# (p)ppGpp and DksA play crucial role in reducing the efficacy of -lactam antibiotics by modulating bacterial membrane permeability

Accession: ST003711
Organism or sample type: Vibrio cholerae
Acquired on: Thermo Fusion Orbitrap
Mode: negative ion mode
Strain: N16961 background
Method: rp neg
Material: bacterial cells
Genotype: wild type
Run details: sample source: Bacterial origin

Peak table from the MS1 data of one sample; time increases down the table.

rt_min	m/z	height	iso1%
1.41	179.9833	1.6e4	-
1.41	284.9580	1.6e4	-
1.41	251.9828	1.5e4	-
1.41	294.8923	1.2e4	-
1.41	257.9998	1.2e4	-
1.41	245.9470	1.1e4	-
1.41	380.9403	1.0e4	-
1.41	234.0621	8.6e3	-
1.41	101.9408	8.0e3	-
1.41	262.9119	7.7e3	-
1.41	308.9584	7.4e3	-
1.41	145.9416	7.2e3	-
1.41	335.9426	6.8e3	-
1.41	362.9352	6.6e3	-
1.41	85.0293	4.6e3	-
1.41	124.0402	4.6e3	-
1.41	240.0490	4.3e3	-
1.41	181.9804	4.0e3	-
1.41	370.8864	3.6e3	-
1.41	141.0556	3.6e3	-
1.44	194.9243	2.3e4	-
1.44	163.9413	1.8e4	-
1.44	118.0508	1.3e4	-
1.44	430.0383	1.2e4	-
1.44	362.8755	1.1e4	-
1.44	198.9364	1.1e4	-
1.44	215.0174	1.0e4	-
1.44	224.9089	1.0e4	-
1.44	208.9346	9.5e3	-
1.44	490.8174	8.0e3	-
1.44	365.8839	7.8e3	-
1.44	236.9994	6.4e3	-
1.44	311.8520	6.1e3	-
1.44	186.9340	6.1e3	-
1.44	232.0076	6.0e3	-
1.44	447.0287	5.9e3	-
1.44	246.9549	5.5e3	-
1.44	401.0159	5.5e3	-
1.44	463.9760	3.2e3	-
1.44	138.8600	3.1e3	-
1.47	179.9362	2.2e4	-
1.47	91.0145	1.1e4	-
1.47	506.9734	1.1e4	-
1.47	452.0204	1.0e4	-
1.47	208.9316	7.3e3	-
1.47	420.0098	5.9e3	-
1.47	211.9145	5.5e3	-
1.47	343.8674	5.3e3	-
1.47	163.9134	5.1e3	-
1.50	234.8558	5.9e3	-
1.50	209.9354	5.4e3	-
1.50	116.9207	5.3e3	-
1.50	338.8593	4.8e3	-
1.50	309.8702	3.8e3	-
1.53	134.8659	2.4e4	-
1.53	171.0298	1.2e4	-
1.53	91.0119	1.1e4	-
1.53	324.8464	5.1e3	-
1.53	165.9290	3.5e3	-
1.53	172.8301	3.2e3	-
1.56	245.8949	1.8e4	-
1.56	226.9093	1.3e4	-
1.56	348.8593	1.2e4	-
1.56	182.9193	7.6e3	-
1.56	228.9047	7.0e3	-
1.56	148.9496	4.9e3	-
1.56	167.0209	4.8e3	-
1.56	138.9067	4.3e3	-
1.56	367.9067	3.7e3	-
1.56	278.8534	3.4e3	-
1.56	178.9489	3.3e3	-
1.59	221.8425	2.9e4	-
1.59	221.0667	2.6e4	-
1.59	161.0454	2.3e4	-
1.59	148.9187	1.7e4	-
1.59	90.9930	1.4e4	-
1.59	232.8588	8.3e3	-
1.59	357.9243	8.2e3	-
1.59	377.8441	6.9e3	-
1.59	319.9838	6.6e3	-
1.59	350.8585	5.9e3	-
1.59	112.0402	5.5e3	-
1.59	391.8880	4.4e3	-
1.59	410.8126	3.8e3	-
1.59	437.8313	3.6e3	-
1.59	105.9357	3.4e3	-
1.62	144.9233	2.0e4	-
1.62	260.9165	1.3e4	-
1.62	189.9315	1.3e4	-
1.62	259.0073	1.3e4	-
1.62	257.0435	1.2e4	-
1.62	284.0625	9.4e3	-
1.62	219.8627	7.9e3	-
1.62	280.9893	7.6e3	-
1.62	213.8732	6.0e3	-
1.62	213.0017	5.5e3	-
1.62	263.8556	5.3e3	-
1.62	246.8645	4.5e3	-
1.62	149.0243	4.2e3	-
1.62	186.9295	4.0e3	-
1.62	279.9081	3.8e3	-
1.62	291.8652	3.6e3	-
1.65	111.0086	2.0e4	-
1.65	127.8701	1.3e4	-
1.65	129.9362	1.2e4	-
1.65	242.8876	1.1e4	-
1.65	149.0454	8.1e3	-
1.65	363.0350	7.2e3	-
1.65	245.1144	7.0e3	-
1.65	263.9571	6.3e3	-
1.65	91.2349	6.2e3	-
1.65	283.9134	5.5e3	-
1.65	294.9535	4.2e3	-
1.65	218.8763	4.1e3	-
1.65	150.9163	3.8e3	-
1.65	156.8948	3.5e3	-
1.65	141.0192	3.4e3	-
1.67	125.8730	2.0e4	-
1.67	209.8338	1.7e4	-
1.67	420.8413	1.6e4	-
1.67	309.8565	1.3e4	-
1.67	169.0117	1.1e4	-
1.67	203.9366	9.4e3	-
1.67	98.0245	8.0e3	-
1.67	222.8299	7.0e3	-
1.67	243.0988	4.9e3	-
1.67	223.9021	4.6e3	-
1.67	159.8938	4.3e3	-
1.67	179.8418	3.5e3	-
1.67	257.9187	3.4e3	-
1.67	327.9212	2.4e3	-
1.70	257.9138	2.7e4	-
1.70	224.9214	1.7e4	-
1.70	173.9261	1.7e4	-
1.70	163.8973	9.5e3	-
1.70	195.9679	8.8e3	-
1.70	133.0505	8.4e3	-
1.70	256.8934	7.5e3	-
1.70	181.0367	7.1e3	-
1.70	90.7730	6.9e3	-
1.70	173.0091	5.7e3	-
1.70	342.8250	5.2e3	-
1.70	88.0120	4.6e3	-
1.70	311.8336	4.1e3	-
1.70	257.9549	3.7e3	-
1.70	196.8849	3.6e3	-
1.70	165.8943	3.2e3	-
1.70	95.0249	3.1e3	-
1.70	498.7840	2.9e3	-
1.73	275.8799	2.4e4	-
1.73	273.1207	1.4e4	-
1.73	271.0063	1.3e4	-
1.73	163.8468	1.0e4	-
1.73	92.0252	5.9e3	-
1.73	118.9324	5.2e3	-
1.73	94.9948	4.5e3	-
1.73	141.0556	3.8e3	-
1.73	193.0353	3.4e3	-
1.73	179.0349	3.0e3	-
1.76	229.8743	2.8e4	-
1.76	203.0187	2.4e4	-
1.76	219.9312	7.8e3	-
1.76	247.0460	7.3e3	-
1.76	136.0281	7.1e3	-
1.76	347.9412	6.3e3	-
1.76	185.9939	6.0e3	-
1.76	372.0702	4.7e3	-
1.76	286.9084	4.6e3	-
1.76	336.8590	3.4e3	-
1.76	433.8369	3.0e3	-
1.76	158.0458	2.9e3	-
1.76	123.0198	2.5e3	-
1.76	91.0545	2.3e3	-
1.79	307.8562	2.2e4	-
1.79	196.0227	2.0e4	-
1.79	205.9359	1.9e4	-
1.79	209.9190	1.1e4	-
1.79	272.9582	8.1e3	-
1.79	297.8273	6.8e3	-
1.79	248.8872	6.5e3	-
1.79	223.9629	5.4e3	-
1.79	130.9440	4.1e3	-
1.79	172.0979	2.8e3	-
1.82	267.8481	3.1e4	-
1.82	371.9012	2.7e4	-
1.82	335.8911	2.1e4	-
1.82	231.8714	1.2e4	-
1.82	275.9187	1.2e4	-
1.82	237.9304	1.1e4	-
1.82	261.8511	9.5e3	-
1.82	356.8308	9.4e3	-
1.82	288.1204	9.0e3	-
1.82	320.8645	7.4e3	-
1.82	213.0129	6.4e3	-
1.82	146.9333	5.1e3	-
1.82	305.8608	4.5e3	-
1.82	370.8864	4.4e3	-
1.82	183.9131	3.0e3	-
1.82	282.8802	2.8e3	-
1.82	301.9183	2.7e3	-
